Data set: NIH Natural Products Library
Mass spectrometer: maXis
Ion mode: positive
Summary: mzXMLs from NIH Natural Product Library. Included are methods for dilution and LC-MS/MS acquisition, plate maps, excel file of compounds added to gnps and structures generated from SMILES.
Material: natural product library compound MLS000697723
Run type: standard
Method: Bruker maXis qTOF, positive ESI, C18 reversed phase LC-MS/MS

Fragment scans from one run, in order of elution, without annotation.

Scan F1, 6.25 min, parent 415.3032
115.068 <30>, 132.102 <26>, 237.164 <4>, 273.836 <4>, 283.262 <25>, 292.862 <30>, 297.279 <26>, 305.189 <27>, 366.723 <30>, 373.166 <27>, 415.298 <100>

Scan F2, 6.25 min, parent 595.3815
127.037 <20>, 169.092 <17>, 171.062 <20>, 215.085 <23>, 227.133 <21>, 227.217 <14>, 243.119 <13>, 254.249 <15>, 258.110 <11>, 259.118 <13>, 262.109 <19>, 303.135 <14>, 315.307 <12>, 318.116 <24>, 319.093 <18>, 321.144 <18>, 326.923 <12>, 331.172 <13>, 347.186 <14>, 351.244 <16>, 358.868 <26>, 371.151 <15>, 373.166 <12>, 376.202 <12>, 385.090 <16>, 396.223 <17>, 406.775 <14>, 446.203 <12>, 449.856 <18>, 455.174 <16>, 481.427 <12>, 505.374 <14>, 510.294 <16>, 512.108 <21>, 516.432 <22>, 595.386 <100>

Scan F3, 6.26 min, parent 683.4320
111.037 <3>, 133.058 <3>, 142.067 <4>, 155.068 <3>, 177.073 <3>, 199.096 <6>, 205.130 <3>, 217.051 <2>, 220.052 <3>, 227.135 <3>, 229.110 <3>, 230.109 <3>, 243.120 <4>, 271.154 <4>, 287.148 <3>, 290.136 <3>, 301.152 <4>, 331.173 <3>, 372.159 <3>, 389.174 <3>, 391.184 <3>, 407.168 <3>, 409.196 <3>, 430.151 <3>, 435.219 <3>, 466.534 <3>, 485.782 <3>, 531.153 <3>, 546.096 <3>, 597.322 <7>, 598.334 <7>, 612.231 <3>, 626.591 <3>, 668.373 <3>, 680.462 <5>, 683.435 <100>

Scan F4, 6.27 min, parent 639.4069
126.040 <4>, 141.053 <5>, 156.073 <4>, 171.057 <4>, 185.086 <4>, 188.062 <4>, 199.098 <4>, 200.104 <4>, 214.111 <4>, 226.946 <4>, 243.118 <7>, 271.147 <6>, 287.147 <6>, 301.142 <7>, 302.145 <6>, 343.122 <4>, 346.159 <4>, 347.163 <4>, 361.191 <19>, 362.188 <7>, 365.137 <4>, 366.307 <4>, 375.190 <8>, 417.461 <4>, 419.232 <4>, 437.280 <4>, 462.236 <5>, 513.284 <4>, 553.295 <5>, 554.092 <5>, 554.310 <4>, 567.302 <5>, 568.208 <4>, 571.287 <4>, 637.479 <5>, 639.408 <100>

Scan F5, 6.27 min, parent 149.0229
121.022 <50>, 121.043 <38>, 135.107 <47>, 147.090 <38>, 149.021 <100>

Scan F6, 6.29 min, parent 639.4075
139.071 <2>, 153.826 <3>, 155.061 <5>, 156.079 <5>, 184.111 <3>, 186.076 <3>, 199.093 <5>, 200.092 <3>, 202.079 <4>, 214.121 <3>, 215.088 <2>, 243.116 <4>, 246.939 <3>, 259.137 <2>, 260.112 <2>, 271.151 <5>, 272.154 <3>, 273.107 <2>, 287.153 <5>, 294.144 <2>, 301.143 <3>, 343.767 <2>, 358.154 <3>, 361.189 <3>, 365.207 <4>, 375.198 <4>, 376.205 <2>, 391.196 <2>, 459.271 <3>, 544.874 <2>, 553.303 <5>, 554.297 <5>, 554.334 <3>, 555.307 <4>, 556.630 <3>, 639.411 <100>

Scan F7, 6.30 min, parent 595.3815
111.039 <3>, 127.037 <2>, 130.026 <3>, 139.066 <3>, 155.070 <4>, 156.086 <3>, 171.066 <5>, 185.081 <3>, 197.818 <2>, 199.094 <5>, 201.076 <3>, 215.094 <5>, 218.926 <3>, 227.132 <2>, 271.147 <3>, 287.136 <3>, 295.206 <3>, 298.319 <2>, 303.149 <3>, 317.111 <5>, 318.115 <4>, 331.174 <4>, 347.176 <5>, 348.184 <3>, 371.153 <3>, 372.178 <4>, 375.233 <2>, 389.162 <3>, 399.183 <3>, 419.118 <2>, 494.803 <3>, 509.268 <11>, 510.274 <4>, 528.245 <3>, 586.096 <3>, 595.382 <100>

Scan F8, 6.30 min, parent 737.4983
135.007 <14>, 213.125 <11>, 220.847 <10>, 226.958 <11>, 234.194 <12>, 243.104 <14>, 249.102 <10>, 273.940 <11>, 294.816 <11>, 301.155 <11>, 325.829 <9>, 326.865 <11>, 327.124 <10>, 371.176 <11>, 387.127 <9>, 390.900 <10>, 399.175 <9>, 404.806 <14>, 458.768 <11>, 469.902 <12>, 472.931 <7>, 489.130 <9>, 493.732 <8>, 553.109 <10>, 595.073 <13>, 599.699 <12>, 611.946 <14>, 623.139 <13>, 725.674 <6>, 727.911 <3>, 730.497 <10>, 731.611 <6>, 735.341 <6>, 735.481 <10>, 735.616 <13>, 737.501 <100>

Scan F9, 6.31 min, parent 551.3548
119.878 <5>, 128.037 <4>, 129.983 <3>, 133.842 <4>, 139.070 <4>, 155.072 <3>, 156.070 <4>, 157.126 <3>, 171.064 <4>, 186.089 <5>, 188.073 <4>, 232.099 <5>, 237.954 <5>, 243.116 <4>, 250.999 <4>, 257.134 <4>, 259.109 <7>, 275.130 <4>, 299.330 <4>, 301.156 <4>, 381.108 <4>, 422.780 <3>, 447.089 <4>, 465.255 <11>, 476.039 <3>, 479.245 <3>, 494.381 <5>, 499.186 <4>, 512.877 <3>, 520.759 <4>, 530.249 <5>, 536.717 <5>, 539.289 <4>, 542.566 <4>, 546.644 <4>, 551.354 <100>

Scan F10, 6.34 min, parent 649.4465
133.083 <4>, 153.128 <3>, 155.063 <4>, 200.952 <3>, 215.129 <4>, 216.933 <3>, 217.973 <5>, 243.113 <3>, 245.215 <3>, 261.793 <3>, 282.905 <3>, 297.172 <3>, 317.115 <3>, 333.981 <3>, 343.136 <4>, 369.219 <3>, 371.161 <3>, 372.166 <3>, 376.850 <5>, 408.052 <3>, 408.872 <3>, 411.146 <3>, 418.051 <3>, 436.830 <3>, 467.816 <3>, 492.114 <3>, 492.706 <3>, 494.745 <3>, 532.452 <3>, 552.851 <3>, 562.208 <3>, 582.391 <3>, 623.591 <3>, 644.786 <3>, 647.372 <3>, 649.451 <100>

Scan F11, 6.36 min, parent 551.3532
111.045 <11>, 126.065 <8>, 127.039 <6>, 132.105 <7>, 140.065 <6>, 149.145 <6>, 155.063 <8>, 157.047 <7>, 171.062 <5>, 184.894 <8>, 198.197 <6>, 199.090 <6>, 201.076 <6>, 234.977 <6>, 246.117 <7>, 259.868 <6>, 263.209 <6>, 271.144 <10>, 287.150 <6>, 318.687 <6>, 318.947 <9>, 346.241 <6>, 357.151 <7>, 361.739 <8>, 363.782 <5>, 385.180 <6>, 419.970 <7>, 426.218 <6>, 461.069 <5>, 465.234 <5>, 465.264 <6>, 477.792 <7>, 525.914 <6>, 527.509 <7>, 548.396 <6>, 551.358 <100>

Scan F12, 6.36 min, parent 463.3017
98.034 <5>, 126.065 <6>, 135.000 <5>, 139.085 <4>, 147.896 <4>, 156.081 <5>, 188.150 <7>, 194.094 <5>, 199.097 <4>, 215.093 <6>, 227.025 <5>, 260.992 <6>, 263.749 <4>, 281.015 <3>, 283.318 <3>, 285.164 <5>, 289.144 <5>, 289.347 <3>, 311.020 <3>, 333.113 <5>, 337.152 <8>, 337.197 <6>, 340.311 <5>, 365.139 <5>, 377.202 <6>, 378.202 <4>, 383.147 <3>, 385.137 <6>, 391.215 <4>, 397.174 <6>, 414.417 <3>, 421.179 <5>, 451.220 <5>, 460.168 <4>, 460.322 <4>, 463.303 <100>

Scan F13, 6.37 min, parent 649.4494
107.961 <24>, 140.955 <16>, 168.072 <22>, 226.950 <24>, 239.234 <24>, 242.896 <22>, 243.101 <18>, 287.150 <19>, 311.923 <21>, 315.225 <15>, 321.857 <22>, 326.872 <17>, 343.133 <33>, 361.213 <29>, 362.921 <22>, 364.941 <22>, 371.153 <24>, 379.176 <18>, 392.022 <25>, 403.246 <15>, 405.171 <34>, 409.763 <13>, 424.466 <23>, 444.137 <17>, 475.853 <17>, 481.265 <25>, 483.757 <22>, 519.353 <17>, 527.070 <29>, 533.100 <17>, 601.436 <19>, 603.395 <21>, 607.381 <10>, 643.893 <10>, 645.166 <23>, 649.452 <100>

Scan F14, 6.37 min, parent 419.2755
107.967 <12>, 138.965 <15>, 156.907 <15>, 163.052 <15>, 171.065 <17>, 218.114 <12>, 241.051 <7>, 260.134 <7>, 289.821 <17>, 293.131 <12>, 294.126 <15>, 294.837 <16>, 300.910 <13>, 307.866 <12>, 333.222 <14>, 334.167 <10>, 342.282 <17>, 343.000 <11>, 354.901 <13>, 356.410 <15>, 366.178 <14>, 393.703 <7>, 413.025 <4>, 415.147 <6>, 417.262 <17>, 419.278 <100>

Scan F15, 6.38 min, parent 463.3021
95.047 <6>, 100.968 <6>, 104.061 <5>, 112.051 <5>, 124.128 <5>, 127.034 <14>, 152.017 <6>, 156.073 <5>, 171.067 <6>, 174.971 <5>, 199.093 <10>, 204.101 <6>, 215.087 <10>, 222.097 <7>, 243.116 <6>, 244.135 <4>, 256.025 <6>, 281.011 <5>, 290.153 <4>, 291.255 <5>, 307.264 <5>, 321.161 <5>, 337.161 <9>, 340.112 <5>, 340.152 <5>, 351.052 <5>, 356.229 <4>, 361.337 <5>, 377.207 <5>, 377.213 <6>, 385.308 <7>, 388.816 <7>, 408.775 <5>, 447.300 <6>, 460.338 <5>, 463.304 <100>

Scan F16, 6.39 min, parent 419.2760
112.048 <4>, 144.014 <9>, 159.810 <8>, 173.044 <14>, 200.109 <10>, 206.082 <16>, 211.029 <13>, 213.006 <8>, 224.005 <10>, 233.070 <13>, 274.925 <9>, 293.140 <23>, 293.181 <11>, 297.306 <8>, 313.214 <12>, 319.191 <14>, 332.393 <15>, 333.159 <15>, 333.192 <7>, 334.181 <5>, 360.059 <12>, 372.285 <10>, 377.155 <14>, 380.176 <9>, 419.274 <100>

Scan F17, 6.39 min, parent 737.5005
107.965 <20>, 186.893 <26>, 188.860 <19>, 220.040 <20>, 226.958 <20>, 287.146 <18>, 310.868 <16>, 329.247 <30>, 344.154 <13>, 371.161 <21>, 373.161 <23>, 376.938 <23>, 378.218 <14>, 404.801 <17>, 405.202 <28>, 427.936 <10>, 439.163 <14>, 448.277 <23>, 453.738 <25>, 487.823 <21>, 494.364 <19>, 511.314 <13>, 571.100 <14>, 578.406 <11>, 579.134 <23>, 583.058 <20>, 636.644 <10>, 653.075 <16>, 673.801 <17>, 675.342 <16>, 716.848 <17>, 737.498 <100>

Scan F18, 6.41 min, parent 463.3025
105.073 <9>, 128.948 <11>, 130.997 <11>, 144.976 <9>, 168.007 <11>, 178.974 <12>, 188.065 <12>, 204.993 <10>, 215.082 <12>, 261.870 <7>, 273.222 <9>, 274.111 <4>, 275.011 <4>, 277.008 <13>, 298.928 <9>, 337.153 <10>, 360.846 <6>, 383.162 <9>, 385.281 <10>, 386.301 <10>, 388.012 <3>, 391.194 <7>, 402.143 <14>, 417.148 <10>, 419.179 <8>, 420.182 <26>, 437.858 <10>, 443.277 <11>, 446.366 <11>, 455.555 <7>, 463.306 <100>

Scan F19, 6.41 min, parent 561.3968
165.094 <15>, 178.120 <11>, 203.891 <5>, 210.137 <12>, 234.184 <7>, 255.188 <5>, 275.285 <1>, 309.022 <9>, 342.270 <8>, 349.875 <1>, 371.164 <13>, 383.178 <9>, 425.223 <7>, 434.940 <7>, 437.967 <8>, 443.063 <7>, 466.267 <9>, 482.912 <8>, 512.310 <4>, 515.319 <9>, 533.237 <10>, 546.365 <10>, 556.676 <4>, 558.721 <5>, 561.401 <100>

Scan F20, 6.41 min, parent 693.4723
135.113 <10>, 158.966 <11>, 175.031 <13>, 215.096 <10>, 233.071 <9>, 233.113 <7>, 252.888 <13>, 272.919 <9>, 300.223 <11>, 301.127 <16>, 309.148 <11>, 340.928 <9>, 345.933 <9>, 371.158 <28>, 371.195 <11>, 372.164 <11>, 381.360 <12>, 390.022 <8>, 419.097 <10>, 419.188 <12>, 428.768 <12>, 429.903 <9>, 472.866 <13>, 485.329 <10>, 533.072 <9>, 539.095 <9>, 545.733 <11>, 587.242 <14>, 595.237 <14>, 650.997 <12>, 672.459 <15>, 672.898 <9>, 683.357 <9>, 685.940 <9>, 691.100 <13>, 693.475 <100>

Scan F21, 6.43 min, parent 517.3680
118.055 <22>, 122.114 <11>, 148.965 <17>, 193.052 <17>, 285.965 <12>, 293.932 <12>, 299.982 <15>, 350.677 <24>, 371.165 <11>, 371.273 <4>, 378.889 <12>, 394.659 <13>, 401.948 <20>, 451.085 <9>, 479.307 <15>, 487.235 <11>, 515.324 <9>, 515.360 <12>, 517.367 <100>

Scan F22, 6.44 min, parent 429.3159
131.075 <5>, 157.941 <7>, 178.020 <8>, 187.114 <7>, 233.962 <1>, 241.085 <6>, 261.132 <12>, 287.029 <4>, 289.300 <5>, 310.164 <6>, 311.294 <23>, 312.289 <8>, 313.295 <5>, 313.739 <3>, 342.234 <5>, 353.044 <4>, 371.169 <6>, 384.368 <6>, 422.393 <2>, 429.322 <100>

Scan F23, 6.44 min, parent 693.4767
136.913 <29>, 162.017 <35>, 162.062 <23>, 175.952 <32>, 205.897 <26>, 242.112 <28>, 282.883 <18>, 288.914 <24>, 292.892 <23>, 309.285 <23>, 323.183 <23>, 365.268 <22>, 366.243 <19>, 371.172 <44>, 372.163 <27>, 373.135 <33>, 411.146 <22>, 435.065 <20>, 442.875 <36>, 473.910 <30>, 506.919 <8>, 518.832 <16>, 519.258 <24>, 523.234 <21>, 551.061 <18>, 558.285 <26>, 571.425 <33>, 605.327 <8>, 605.435 <17>, 623.427 <29>, 632.500 <14>, 667.242 <24>, 679.446 <19>, 691.504 <17>, 693.484 <100>

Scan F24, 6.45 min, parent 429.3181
105.065 <6>, 111.905 <6>, 140.070 <6>, 149.040 <5>, 157.996 <7>, 170.093 <8>, 176.917 <5>, 190.918 <2>, 198.023 <7>, 215.073 <6>, 218.914 <5>, 250.259 <4>, 254.963 <4>, 261.141 <6>, 268.808 <2>, 290.234 <7>, 295.090 <6>, 295.897 <6>, 302.151 <5>, 305.311 <3>, 311.288 <26>, 312.288 <13>, 339.210 <4>, 356.778 <7>, 371.169 <3>, 372.162 <5>, 397.035 <4>, 399.012 <4>, 429.319 <100>

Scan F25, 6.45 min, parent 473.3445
105.069 <19>, 152.154 <14>, 184.885 <3>, 209.122 <12>, 240.986 <14>, 268.176 <10>, 276.151 <11>, 280.978 <10>, 286.891 <19>, 309.884 <10>, 347.070 <14>, 349.172 <14>, 358.246 <12>, 367.168 <10>, 372.155 <14>, 403.197 <12>, 405.152 <13>, 415.824 <16>, 469.897 <6>, 471.275 <10>, 471.498 <9>, 473.347 <100>

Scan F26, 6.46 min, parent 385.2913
99.084 <18>, 128.989 <16>, 178.078 <19>, 201.096 <18>, 204.164 <14>, 285.154 <9>, 298.099 <15>, 322.729 <18>, 385.292 <100>

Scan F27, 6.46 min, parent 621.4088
109.124 <46>, 132.989 <65>, 135.003 <63>, 154.199 <61>, 175.957 <41>, 188.000 <37>, 227.045 <37>, 264.094 <40>, 294.184 <32>, 319.067 <37>, 346.815 <40>, 349.827 <37>, 350.281 <68>, 371.161 <54>, 407.208 <18>, 423.809 <26>, 435.193 <59>, 468.897 <21>, 473.238 <55>, 501.773 <20>, 513.811 <32>, 515.360 <35>, 549.142 <35>, 586.370 <13>, 603.394 <40>, 613.182 <28>, 613.517 <32>, 615.575 <33>, 618.348 <24>, 619.302 <61>, 619.310 <100>, 619.417 <83>, 619.430 <61>

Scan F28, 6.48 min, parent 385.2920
109.099 <13>, 144.840 <7>, 166.195 <3>, 194.137 <8>, 195.131 <10>, 200.162 <9>, 217.106 <15>, 218.119 <13>, 253.160 <9>, 285.160 <5>, 289.014 <10>, 320.277 <9>, 324.318 <12>, 339.224 <7>, 385.290 <100>

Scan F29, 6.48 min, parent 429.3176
123.161 <21>, 128.946 <17>, 148.128 <12>, 165.086 <16>, 197.015 <15>, 239.089 <17>, 244.212 <24>, 256.124 <17>, 257.023 <16>, 311.297 <35>, 312.291 <14>, 313.379 <7>, 336.280 <4>, 340.174 <19>, 341.122 <11>, 344.191 <14>, 357.135 <23>, 371.168 <15>, 405.166 <19>, 406.212 <17>, 423.165 <12>, 423.337 <6>, 429.319 <100>

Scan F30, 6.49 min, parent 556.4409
111.856 <92>, 165.903 <90>, 179.184 <65>, 199.127 <27>, 226.967 <100>, 305.004 <43>, 318.910 <75>, 354.405 <29>, 372.181 <57>, 388.792 <47>, 419.170 <75>, 431.029 <71>, 444.757 <63>, 493.749 <75>, 505.399 <63>, 554.344 <57>

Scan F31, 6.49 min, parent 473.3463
147.047 <19>, 149.057 <7>, 169.045 <18>, 171.085 <22>, 172.107 <23>, 179.064 <20>, 183.071 <18>, 246.104 <13>, 271.231 <4>, 282.023 <19>, 293.178 <15>, 308.224 <19>, 339.154 <15>, 347.166 <14>, 363.170 <14>, 367.172 <16>, 372.246 <13>, 387.201 <15>, 398.988 <28>, 402.350 <7>, 403.204 <16>, 403.218 <24>, 404.193 <14>, 405.170 <26>, 408.236 <19>, 410.995 <14>, 419.142 <13>, 473.350 <100>

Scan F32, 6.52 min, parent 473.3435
111.039 <5>, 133.996 <4>, 142.937 <5>, 157.878 <5>, 159.111 <4>, 168.921 <3>, 169.084 <5>, 173.080 <4>, 191.135 <4>, 195.824 <4>, 209.984 <5>, 215.093 <4>, 261.155 <5>, 278.295 <3>, 286.277 <4>, 304.035 <7>, 310.353 <5>, 322.010 <6>, 328.262 <4>, 332.908 <4>, 335.175 <7>, 335.339 <5>, 343.261 <3>, 352.661 <3>, 366.284 <4>, 417.326 <6>, 431.253 <3>, 433.239 <3>, 445.277 <5>, 467.746 <7>, 471.365 <3>, 473.346 <100>

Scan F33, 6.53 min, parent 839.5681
135.000 <42>, 139.914 <35>, 149.950 <34>, 158.965 <45>, 226.951 <29>, 244.891 <36>, 261.159 <44>, 371.966 <34>, 381.974 <40>, 409.806 <46>, 439.137 <36>, 456.192 <39>, 457.834 <35>, 496.082 <33>, 508.155 <36>, 540.172 <42>, 570.145 <36>, 582.299 <34>, 601.088 <37>, 607.644 <36>, 614.957 <37>, 622.363 <42>, 627.986 <46>, 681.651 <29>, 687.708 <43>, 689.212 <38>, 693.398 <40>, 694.075 <34>, 719.077 <32>, 719.685 <30>, 773.477 <35>, 795.530 <34>, 811.700 <33>, 837.504 <31>, 837.971 <43>, 839.566 <100>

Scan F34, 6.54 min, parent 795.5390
136.110 <14>, 145.098 <14>, 197.969 <16>, 220.944 <21>, 221.124 <23>, 269.856 <13>, 279.039 <17>, 297.034 <14>, 303.942 <21>, 314.864 <18>, 344.224 <11>, 349.175 <18>, 385.343 <13>, 402.881 <9>, 441.936 <12>, 450.830 <12>, 467.148 <15>, 471.054 <11>, 473.710 <13>, 481.915 <17>, 505.726 <10>, 506.756 <15>, 531.414 <18>, 543.094 <14>, 555.127 <8>, 566.330 <18>, 575.031 <10>, 575.948 <21>, 587.536 <11>, 613.324 <15>, 668.074 <11>, 785.251 <9>, 793.387 <13>, 793.484 <42>, 793.524 <11>, 795.539 <100>

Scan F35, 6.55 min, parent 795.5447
199.803 <3>, 203.914 <9>, 226.952 <7>, 287.980 <7>, 339.155 <9>, 352.147 <7>, 369.701 <6>, 371.169 <7>, 376.236 <4>, 385.183 <3>, 400.222 <5>, 428.695 <5>, 429.804 <9>, 453.887 <4>, 486.128 <5>, 516.201 <5>, 563.894 <6>, 568.854 <5>, 599.358 <11>, 614.361 <4>, 619.175 <7>, 638.505 <4>, 681.024 <5>, 686.759 <9>, 709.471 <6>, 711.371 <6>, 712.396 <5>, 737.117 <6>, 745.783 <5>, 767.187 <6>, 779.168 <5>, 785.074 <7>, 791.943 <6>, 792.957 <5>, 793.579 <5>, 795.548 <100>

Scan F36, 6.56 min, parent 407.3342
135.065 <88>, 142.930 <67>, 177.105 <75>, 223.092 <100>, 271.937 <40>, 284.254 <83>, 286.139 <98>, 365.146 <77>

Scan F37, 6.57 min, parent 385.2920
109.066 <11>, 135.049 <8>, 145.017 <9>, 151.013 <10>, 151.176 <9>, 153.044 <9>, 165.998 <10>, 182.135 <10>, 189.241 <8>, 203.088 <7>, 208.082 <8>, 221.804 <6>, 239.181 <7>, 246.826 <9>, 253.015 <9>, 253.243 <11>, 255.185 <7>, 261.832 <10>, 269.262 <14>, 276.760 <6>, 292.691 <9>, 307.209 <7>, 311.894 <10>, 312.844 <6>, 321.115 <7>, 329.847 <12>, 335.197 <8>, 338.228 <10>, 365.949 <5>, 376.178 <11>, 376.958 <7>, 382.092 <6>, 385.291 <100>

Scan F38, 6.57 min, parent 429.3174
112.988 <17>, 123.955 <13>, 125.088 <12>, 129.009 <14>, 198.999 <12>, 215.085 <9>, 215.193 <14>, 237.087 <15>, 242.924 <10>, 293.141 <12>, 311.293 <37>, 312.306 <10>, 324.322 <12>, 328.169 <9>, 340.366 <11>, 371.159 <16>, 381.178 <7>, 406.197 <10>, 412.778 <17>, 426.998 <17>, 427.225 <11>, 429.319 <100>

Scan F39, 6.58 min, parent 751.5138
178.110 <5>, 220.939 <5>, 226.955 <5>, 269.102 <4>, 331.893 <5>, 356.410 <4>, 371.156 <5>, 385.019 <7>, 435.862 <6>, 436.801 <5>, 448.126 <5>, 497.294 <5>, 522.337 <5>, 524.532 <6>, 542.442 <5>, 549.814 <6>, 569.314 <5>, 606.253 <4>, 623.725 <6>, 647.848 <6>, 655.321 <5>, 675.255 <7>, 694.361 <5>, 697.362 <5>, 709.386 <26>, 710.389 <14>, 711.385 <15>, 711.436 <5>, 712.390 <14>, 712.863 <5>, 713.394 <6>, 715.549 <7>, 735.832 <5>, 747.431 <6>, 749.478 <4>, 751.518 <100>

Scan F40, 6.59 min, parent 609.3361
124.119 <35>, 135.007 <32>, 142.060 <34>, 154.088 <33>, 155.065 <29>, 175.034 <21>, 189.049 <39>, 191.868 <34>, 225.094 <34>, 260.889 <27>, 261.954 <34>, 269.256 <25>, 299.073 <21>, 300.886 <24>, 309.201 <36>, 317.232 <16>, 317.852 <36>, 323.051 <40>, 354.054 <21>, 355.073 <21>, 380.199 <29>, 426.304 <33>, 428.328 <25>, 473.364 <25>, 501.733 <16>, 509.271 <27>, 528.583 <18>, 545.175 <32>, 576.288 <30>, 581.402 <32>, 598.325 <31>, 605.430 <36>, 606.430 <31>, 607.331 <41>, 607.407 <32>, 609.337 <100>
